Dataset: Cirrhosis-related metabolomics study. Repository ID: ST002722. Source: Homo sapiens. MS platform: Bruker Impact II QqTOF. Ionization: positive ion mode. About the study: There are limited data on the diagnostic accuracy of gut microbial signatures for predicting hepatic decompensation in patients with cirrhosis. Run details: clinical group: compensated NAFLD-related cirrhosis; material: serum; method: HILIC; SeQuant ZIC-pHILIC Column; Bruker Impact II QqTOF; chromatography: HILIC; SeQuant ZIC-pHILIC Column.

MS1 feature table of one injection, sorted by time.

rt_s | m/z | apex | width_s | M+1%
1502 | 329.212 | 8.8e2 | 26 | -
1503 | 203.076 | 5.4e2 | 4 | -
1504 | 128.070 | 7.3e2 | 5 | -
1504 | 177.006 | 4.5e2 | 3 | -
1504 | 315.233 | 1.2e3 | 21 | -
1505 | 235.049 | 7.6e2 | 3 | -
1505 | 123.055 | 3.6e2 | 4 | -
1506 | 159.049 | 5.2e2 | 3 | -
1506 | 305.968 | 6.2e2 | 15 | -
1508 | 125.071 | 6.0e2 | 12 | -
1511 | 219.054 | 6.7e2 | 8 | -
1513 | 235.047 | 4.0e2 | 4 | -
1513 | 73.065 | 4.6e2 | 6 | -
1514 | 173.982 | 4.3e2 | 2 | -
1518 | 177.005 | 5.5e2 | 9 | -
1518 | 175.026 | 7.6e2 | 39 | -
1519 | 155.973 | 7.7e2 | 17 | -
1520 | 125.070 | 5.3e2 | 9 | -
1520 | 173.983 | 5.1e2 | 3 | -
1523 | 217.038 | 8.1e2 | 32 | -
1523 | 177.006 | 6.5e2 | 4 | -
1523 | 203.074 | 5.1e2 | 2 | -
1527 | 163.017 | 8.0e2 | 47 | -
1528 | 203.074 | 4.3e2 | 5 | -
1529 | 162.033 | 4.6e2 | 5 | -
1531 | 125.070 | 6.1e2 | 8 | -
1531 | 73.065 | 5.4e2 | 3 | -
1533 | 141.038 | 5.4e2 | 5 | -
1535 | 82.027 | 6.6e2 | 8 | -
1535 | 128.070 | 5.4e2 | 4 | -
1536 | 329.213 | 6.8e2 | 15 | -
1536 | 219.053 | 5.8e2 | 3 | -
1537 | 305.968 | 5.1e2 | 8 | -
1538 | 173.984 | 5.5e2 | 8 | -
1540 | 125.070 | 7.1e2 | 14 | -
1541 | 116.985 | 4.6e2 | 2 | -
1542 | 305.967 | 6.6e2 | 2 | -
1543 | 201.059 | 5.1e2 | 2 | -
1547 | 235.049 | 5.7e2 | 3 | -
1548 | 201.060 | 5.4e2 | 3 | -
1548 | 82.026 | 7.3e2 | 4 | -
1552 | 219.052 | 6.3e2 | 6 | -
1554 | 173.983 | 3.6e2 | 3 | -
1554 | 177.005 | 6.1e2 | 11 | -
1555 | 82.027 | 8.2e2 | 61 | -
1555 | 329.213 | 5.4e2 | 5 | -
1556 | 163.016 | 7.3e2 | 10 | -
1556 | 116.986 | 5.1e2 | 8 | -
1556 | 125.070 | 7.4e2 | 5 | -
1559 | 201.060 | 4.6e2 | 6 | -
1560 | 177.006 | 6.1e2 | 7 | -
1561 | 329.212 | 7.3e2 | 25 | -
1562 | 81.032 | 8.9e2 | 39 | -
1563 | 73.065 | 6.3e2 | 5 | -
1563 | 221.086 | 7.4e2 | 17 | -
1564 | 305.969 | 4.4e2 | 2 | -
1565 | 311.201 | 1.5e3 | 3 | -
1565 | 173.983 | 3.8e2 | 2 | -
1565 | 141.039 | 5.2e2 | 6 | -
1567 | 217.038 | 7.9e2 | 20 | -
1567 | 116.986 | 4.3e2 | 3 | -
1567 | 163.016 | 7.7e2 | 13 | -
1569 | 73.065 | 7.4e2 | 7 | -
1570 | 221.088 | 5.7e2 | 4 | -
1571 | 177.005 | 5.7e2 | 4 | -
1571 | 128.070 | 5.3e2 | 3 | -
1572 | 201.060 | 5.8e2 | 5 | -
1573 | 221.086 | 8.1e2 | 9 | -
1574 | 235.049 | 6.5e2 | 10 | -
1575 | 163.017 | 7.7e2 | 3 | -
1576 | 219.052 | 4.3e2 | 6 | -
1577 | 173.983 | 4.8e2 | 2 | -
1578 | 201.060 | 7.4e2 | 27 | -
1579 | 116.986 | 4.2e2 | 2 | -
1581 | 177.005 | 5.6e2 | 7 | -
1581 | 123.054 | 4.7e2 | 2 | -
1583 | 159.049 | 9.4e2 | 50 | -
1583 | 311.202 | 1.3e3 | 61 | -
1584 | 173.984 | 5.3e2 | 5 | -
1586 | 329.211 | 6.7e2 | 7 | -
1586 | 141.038 | 6.9e2 | 24 | -
1586 | 73.065 | 4.8e2 | 5 | -
1587 | 125.070 | 5.2e2 | 9 | -
1588 | 126.053 | 3.9e2 | 2 | -
1588 | 205.065 | 4.0e2 | 3 | -
1590 | 235.048 | 4.8e2 | 5 | -
1591 | 175.027 | 8.1e2 | 10 | -
1592 | 125.070 | 6.2e2 | 10 | -
1594 | 104.994 | 7.8e2 | 6 | -
1594 | 219.054 | 5.4e2 | 4 | -
1596 | 235.047 | 3.7e2 | 2 | -
1598 | 116.986 | 4.8e2 | 6 | -
1599 | 329.213 | 6.5e2 | 15 | -
1600 | 98.996 | 4.6e2 | 2 | -
1601 | 201.096 | 4.4e2 | 4 | -
1602 | 172.988 | 4.4e2 | 3 | -
1603 | 162.032 | 4.9e2 | 7 | -
1604 | 141.038 | 5.3e2 | 10 | -
1604 | 205.066 | 3.6e2 | 2 | -
1606 | 163.017 | 8.5e2 | 28 | -
1607 | 81.032 | 6.9e2 | 20 | -
1607 | 155.973 | 1.0e3 | 38 | -
1609 | 221.087 | 9.0e2 | 19 | -
1609 | 158.995 | 8.2e2 | 43 | -
1611 | 177.006 | 6.8e2 | 20 | -
1611 | 131.117 | 4.7e2 | 3 | -
1612 | 104.994 | 1.1e3 | 17 | -
1612 | 163.017 | 7.8e2 | 15 | -
1612 | 73.065 | 5.8e2 | 10 | -
1614 | 116.986 | 5.5e2 | 8 | -
1615 | 201.059 | 7.8e2 | 35 | -
1616 | 125.070 | 5.7e2 | 3 | -
1617 | 81.032 | 7.9e2 | 9 | -
1618 | 82.027 | 5.3e2 | 4 | -
1618 | 217.038 | 9.3e2 | 30 | -
1619 | 235.049 | 3.8e2 | 3 | -
1619 | 104.993 | 7.6e2 | 28 | -
1620 | 175.027 | 7.6e2 | 18 | -
1620 | 162.033 | 4.5e2 | 3 | -
1620 | 203.075 | 1.0e3 | 17 | -
1620 | 329.213 | 7.0e2 | 30 | -
1622 | 82.027 | 6.6e2 | 3 | -
1623 | 125.071 | 5.4e2 | 5 | -
1624 | 235.049 | 4.2e2 | 6 | -
1625 | 221.087 | 8.5e2 | 10 | -
1625 | 73.065 | 4.9e2 | 9 | -
1626 | 158.995 | 7.2e2 | 23 | -
1627 | 81.032 | 5.3e2 | 8 | -
1628 | 219.071 | 6.2e2 | 13 | -
1629 | 98.997 | 4.9e2 | 3 | -
1629 | 82.027 | 5.0e2 | 15 | -
1630 | 163.017 | 6.6e2 | 21 | -
1630 | 141.039 | 6.2e2 | 14 | -
1630 | 173.983 | 5.1e2 | 5 | -
1631 | 221.087 | 8.5e2 | 12 | -
1632 | 143.053 | 1.4e3 | 33 | -
1636 | 73.065 | 4.0e2 | 4 | -
1638 | 219.054 | 5.3e2 | 3 | -
1638 | 81.032 | 8.0e2 | 12 | -
1639 | 175.026 | 6.3e2 | 6 | -
1641 | 159.049 | 9.6e2 | 10 | -
1641 | 201.059 | 6.0e2 | 2 | -
1641 | 141.038 | 6.9e2 | 8 | -
1642 | 315.231 | 6.3e2 | 1 | -
1643 | 158.995 | 6.7e2 | 7 | -
1645 | 82.027 | 5.4e2 | 9 | -
1646 | 663.451 | 6.9e2 | 3 | -
1646 | 327.010 | 6.7e2 | 14 | -
1647 | 244.192 | 4.6e2 | 7 | -
1647 | 97.065 | 3.5e2 | 4 | -
1648 | 681.488 | 1.1e3 | 9 | -
1648 | 95.086 | 7.0e2 | 3 | -
1648 | 149.058 | 4.8e2 | 4 | -
1648 | 339.328 | 5.4e2 | 3 | -
1648 | 169.084 | 5.0e2 | 9 | -
1650 | 297.280 | 1.1e3 | 13 | -
1650 | 109.101 | 7.1e2 | 5 | -
1650 | 205.085 | 6.6e2 | 7 | -
1651 | 214.181 | 4.9e2 | 6 | -
1651 | 663.458 | 6.0e2 | 15 | -
1651 | 172.132 | 8.8e2 | 14 | -
1651 | 325.311 | 6.0e2 | 12 | -
1651 | 183.138 | 4.4e2 | 2 | -
1651 | 283.265 | 9.2e2 | 21 | -
1651 | 125.070 | 6.2e2 | 17 | -
1651 | 149.022 | 1.3e3 | 22 | -
1653 | 194.114 | 5.2e2 | 12 | -
1654 | 81.032 | 6.7e2 | 6 | -
1657 | 211.169 | 9.7e2 | 34 | -
1657 | 251.181 | 7.0e2 | 7 | -
1657 | 415.214 | 5.2e2 | 17 | -
1658 | 194.115 | 5.3e2 | 5 | -
1659 | 329.006 | 8.1e2 | 11 | -
1659 | 159.050 | 5.7e2 | 7 | -
1660 | 338.343 | 1.2e3 | 82 | -
1660 | 149.058 | 6.4e2 | 10 | -
1660 | 205.088 | 3.9e2 | 3 | -
1661 | 244.191 | 6.6e2 | 4 | -
1661 | 193.157 | 5.0e2 | 10 | -
1661 | 107.967 | 1.2e3 | 16 | -
1661 | 91.055 | 5.3e2 | 4 | -
1662 | 131.117 | 6.4e2 | 14 | -
1662 | 222.145 | 4.5e2 | 5 | -
1662 | 313.145 | 9.8e2 | 29 | -
1662 | 113.059 | 4.6e2 | 4 | -
1664 | 311.296 | 9.8e2 | 62 | -
1664 | 269.248 | 5.5e2 | 15 | -
1664 | 250.178 | 2.4e3 | 56 | -
1664 | 269.211 | 6.7e2 | 7 | -
1664 | 327.009 | 6.6e2 | 7 | -
1665 | 109.101 | 6.0e2 | 9 | -
1665 | 272.970 | 5.1e2 | 5 | -
1665 | 255.231 | 6.1e2 | 10 | -
1665 | 329.005 | 4.9e2 | 3 | -
1665 | 155.105 | 9.3e2 | 7 | -
1665 | 81.031 | 5.4e2 | 4 | -
1667 | 98.976 | 5.9e2 | 11 | -
1667 | 315.233 | 7.4e2 | 27 | -
1668 | 283.264 | 1.2e3 | 14 | -
1668 | 222.147 | 6.8e2 | 8 | -
1669 | 297.244 | 4.4e2 | 4 | -
1669 | 205.085 | 4.8e2 | 4 | -
1669 | 194.116 | 4.3e2 | 4 | -
1669 | 411.253 | 3.7e2 | 4 | -
1670 | 432.240 | 4.3e2 | 5 | -
1671 | 251.181 | 7.1e2 | 11 | -
1671 | 329.006 | 5.8e2 | 4 | -
1672 | 272.971 | 7.9e2 | 7 | -
1672 | 325.312 | 7.3e2 | 39 | -
1672 | 171.099 | 4.3e2 | 7 | -
1672 | 155.973 | 3.9e2 | 4 | -
1673 | 393.240 | 4.3e2 | 7 | -
1673 | 91.055 | 4.9e2 | 8 | -
1674 | 255.232 | 5.6e2 | 4 | -
1674 | 226.180 | 5.0e2 | 8 | -
1675 | 109.102 | 6.2e2 | 15 | -
1675 | 294.953 | 6.1e2 | 31 | -
1675 | 131.117 | 4.4e2 | 10 | -
1675 | 193.157 | 6.5e2 | 28 | -
1676 | 155.973 | 6.1e2 | 3 | -
1676 | 115.111 | 5.0e2 | 4 | -
1677 | 313.145 | 7.7e2 | 21 | -
1677 | 191.164 | 6.1e2 | 3 | -
1677 | 175.148 | 3.8e2 | 5 | -
1677 | 432.240 | 5.6e2 | 4 | -
1678 | 177.054 | 8.3e2 | 41 | -
1678 | 428.279 | 4.1e2 | 4 | -
1679 | 329.006 | 6.8e2 | 11 | -
1680 | 329.214 | 4.0e2 | 5 | -
1680 | 98.977 | 4.8e2 | 3 | -
1681 | 269.248 | 6.6e2 | 10 | -
1681 | 663.457 | 6.2e2 | 14 | -
1681 | 269.212 | 3.8e2 | 3 | -
1681 | 222.147 | 4.0e2 | 2 | -
1682 | 200.164 | 1.4e3 | 52 | -
1683 | 244.191 | 5.7e2 | 9 | -
1684 | 327.011 | 7.5e2 | 8 | -
1684 | 437.268 | 4.8e2 | 3 | -
1686 | 393.243 | 4.9e2 | 5 | -
1686 | 177.054 | 8.5e2 | 11 | -
1686 | 432.241 | 4.5e2 | 7 | -
1687 | 411.252 | 5.0e2 | 3 | -
1688 | 663.459 | 6.1e2 | 7 | -
1691 | 315.233 | 7.9e2 | 19 | -
1691 | 244.188 | 6.2e2 | 6 | -
1691 | 269.249 | 7.0e2 | 9 | -
1693 | 329.006 | 5.8e2 | 3 | -
1695 | 109.102 | 5.7e2 | 10 | -
1696 | 452.279 | 5.3e2 | 4 | -
1696 | 327.010 | 5.1e2 | 6 | -
1697 | 172.130 | 6.8e2 | 4 | -
1698 | 681.484 | 6.9e2 | 10 | -
1699 | 131.117 | 7.7e2 | 12 | -
1699 | 393.243 | 5.6e2 | 7 | -
1699 | 115.112 | 7.4e2 | 22 | -
1699 | 269.248 | 8.0e2 | 4 | -
1699 | 380.257 | 7.4e2 | 10 | -
1699 | 177.054 | 5.6e2 | 5 | -
1699 | 311.202 | 1.0e3 | 11 | -
1700 | 313.144 | 7.2e2 | 15 | -
1700 | 244.191 | 6.9e2 | 5 | -
1700 | 191.163 | 1.2e3 | 23 | -
1701 | 205.085 | 4.8e2 | 4 | -
1702 | 116.070 | 4.5e2 | 4 | -
1702 | 226.180 | 4.2e2 | 4 | -
1703 | 211.168 | 9.9e2 | 12 | -
1704 | 428.279 | 5.2e2 | 8 | -
1705 | 269.247 | 5.3e2 | 5 | -
1706 | 246.207 | 1.9e3 | 28 | -
1709 | 313.142 | 5.6e2 | 6 | -
1711 | 123.055 | 4.7e2 | 11 | -
1711 | 116.070 | 6.4e2 | 13 | -
1712 | 315.234 | 1.5e3 | 50 | -
1712 | 297.280 | 1.1e3 | 30 | -
1712 | 628.376 | 5.5e2 | 11 | -
1712 | 663.462 | 4.6e2 | 8 | -
1712 | 339.332 | 4.2e2 | 6 | -
1713 | 331.284 | 6.2e2 | 7 | -
1713 | 166.965 | 5.2e2 | 3 | -
1713 | 164.970 | 8.0e2 | 8 | -
1713 | 255.233 | 5.7e2 | 5 | -
1713 | 90.055 | 5.6e2 | 7 | -
1714 | 311.202 | 1.2e3 | 24 | -
1714 | 415.217 | 7.5e2 | 7 | -
1714 | 339.328 | 5.2e2 | 6 | -
1715 | 268.014 | 6.5e2 | 26 | -
1716 | 316.239 | 6.9e2 | 8 | -
1716 | 125.070 | 6.8e2 | 2 | -
1716 | 136.061 | 4.3e2 | 5 | -
1718 | 115.112 | 6.2e2 | 10 | -
1718 | 415.213 | 8.2e2 | 35 | -
1719 | 496.345 | 7.4e2 | 8 | -
1719 | 411.251 | 6.0e2 | 7 | -
1722 | 437.269 | 4.3e2 | 4 | -
1722 | 393.242 | 6.8e2 | 20 | -
1723 | 265.003 | 5.7e2 | 7 | -
1723 | 415.217 | 6.7e2 | 2 | -
1723 | 229.198 | 6.0e2 | 5 | -
1724 | 200.163 | 5.1e2 | 9 | -
1724 | 79.076 | 6.5e2 | 12 | -
1724 | 149.022 | 6.2e2 | 17 | -
1725 | 103.113 | 7.4e2 | 9 | -
1725 | 86.096 | 6.4e2 | 2 | -
1725 | 269.212 | 5.5e2 | 3 | -
1726 | 125.070 | 6.7e2 | 12 | -
1730 | 473.955 | 1.3e3 | 4 | -
1730 | 339.326 | 4.4e2 | 12 | -
1730 | 329.212 | 5.8e2 | 16 | -
1731 | 72.081 | 7.0e2 | 5 | -
1732 | 164.969 | 1.4e3 | 15 | -
1732 | 166.964 | 8.0e2 | 14 | -
1732 | 496.341 | 7.3e2 | 17 | -
1733 | 387.942 | 8.1e2 | 13 | -
1738 | 195.122 | 4.0e2 | 4 | -
1739 | 122.096 | 6.5e2 | 7 | -
1739 | 122.081 | 7.2e2 | 24 | -
1739 | 297.241 | 5.4e2 | 6 | -
1740 | 325.312 | 9.1e2 | 16 | -
1740 | 345.209 | 5.2e2 | 6 | -
1742 | 283.228 | 5.1e2 | 4 | -
1745 | 229.199 | 6.5e2 | 15 | -
1746 | 496.342 | 6.9e2 | 35 | -
1746 | 125.071 | 5.9e2 | 13 | -
1746 | 114.091 | 4.8e2 | 5 | -
1746 | 325.315 | 7.7e2 | 6 | -
1747 | 255.196 | 5.7e2 | 12 | -
1747 | 241.215 | 4.3e2 | 4 | -
1750 | 663.455 | 5.6e2 | 34 | -
1750 | 432.240 | 9.5e2 | 36 | -
1751 | 311.260 | 5.1e2 | 5 | -
1751 | 286.239 | 4.7e2 | 6 | -
1751 | 361.985 | 4.4e2 | 4 | -
1753 | 200.164 | 4.6e2 | 4 | -
1754 | 149.022 | 8.3e2 | 10 | -
1754 | 125.070 | 7.0e2 | 17 | -
1754 | 128.082 | 3.9e2 | 7 | -
1755 | 86.097 | 7.6e2 | 27 | -
1755 | 325.312 | 1.0e3 | 45 | -
1757 | 663.456 | 8.1e2 | 11 | -
1757 | 268.015 | 7.5e2 | 42 | -
1758 | 114.092 | 6.2e2 | 14 | -
1758 | 135.101 | 4.8e2 | 10 | -
1758 | 91.055 | 4.4e2 | 6 | -
1760 | 403.092 | 6.1e2 | 11 | -
1760 | 435.254 | 5.2e2 | 5 | -
1760 | 329.214 | 4.9e2 | 5 | -
1760 | 325.278 | 4.0e2 | 7 | -
1761 | 136.061 | 4.5e2 | 6 | -
1762 | 241.216 | 5.4e2 | 7 | -
1762 | 250.179 | 5.0e2 | 6 | -
1763 | 211.169 | 5.6e2 | 6 | -
1764 | 329.211 | 5.2e2 | 4 | -
1764 | 255.196 | 4.8e2 | 10 | -
1765 | 338.344 | 1.3e3 | 39 | -
1765 | 393.243 | 5.8e2 | 10 | -
1765 | 628.377 | 3.9e2 | 5 | -
1766 | 432.242 | 9.1e2 | 15 | -
1766 | 135.100 | 5.5e2 | 8 | -
1768 | 239.201 | 3.6e2 | 7 | -
1769 | 151.095 | 7.6e2 | 34 | -
1771 | 130.085 | 5.0e2 | 5 | -
1772 | 211.169 | 5.1e2 | 19 | -
1772 | 283.229 | 3.7e2 | 3 | -
1774 | 107.967 | 5.3e2 | 6 | -
1774 | 314.271 | 4.7e2 | 7 | -
1775 | 294.953 | 9.9e2 | 100 | -
1775 | 435.253 | 4.9e2 | 4 | -
1776 | 663.462 | 7.0e2 | 12 | -
1776 | 144.102 | 3.9e2 | 6 | -
1777 | 114.091 | 6.6e2 | 13 | -
1778 | 269.213 | 6.4e2 | 8 | -
1778 | 147.112 | 4.3e2 | 9 | -
1779 | 111.056 | 5.6e2 | 6 | -
1779 | 283.228 | 4.8e2 | 3 | -
1779 | 117.102 | 4.3e2 | 8 | -
1780 | 79.076 | 9.0e2 | 26 | -
1780 | 495.941 | 4.6e2 | 4 | -
1781 | 297.280 | 1.3e3 | 100 | -
1781 | 403.095 | 4.7e2 | 5 | -
1781 | 213.148 | 4.5e2 | 6 | -
1782 | 121.122 | 9.6e2 | 81 | -
1782 | 522.951 | 1.0e3 | 95 | -
1782 | 103.113 | 7.5e2 | 82 | -
1782 | 171.100 | 3.8e2 | 5 | -
1783 | 90.056 | 6.9e2 | 35 | -
1784 | 135.101 | 4.4e2 | 6 | -
1785 | 416.219 | 6.2e2 | 6 | -
1786 | 268.013 | 6.4e2 | 7 | -
1787 | 107.967 | 5.3e2 | 15 | -
1787 | 663.452 | 8.0e2 | 25 | -
1788 | 250.178 | 4.0e2 | 7 | -
1789 | 345.211 | 4.7e2 | 6 | -
1789 | 199.168 | 5.1e2 | 8 | -
1792 | 329.214 | 5.2e2 | 7 | -
1792 | 244.191 | 5.0e2 | 7 | -
1793 | 251.991 | 4.3e2 | 7 | -
1793 | 416.217 | 7.1e2 | 14 | -
1793 | 283.228 | 7.0e2 | 7 | -
1793 | 111.055 | 6.0e2 | 14 | -
1794 | 135.101 | 6.3e2 | 8 | -
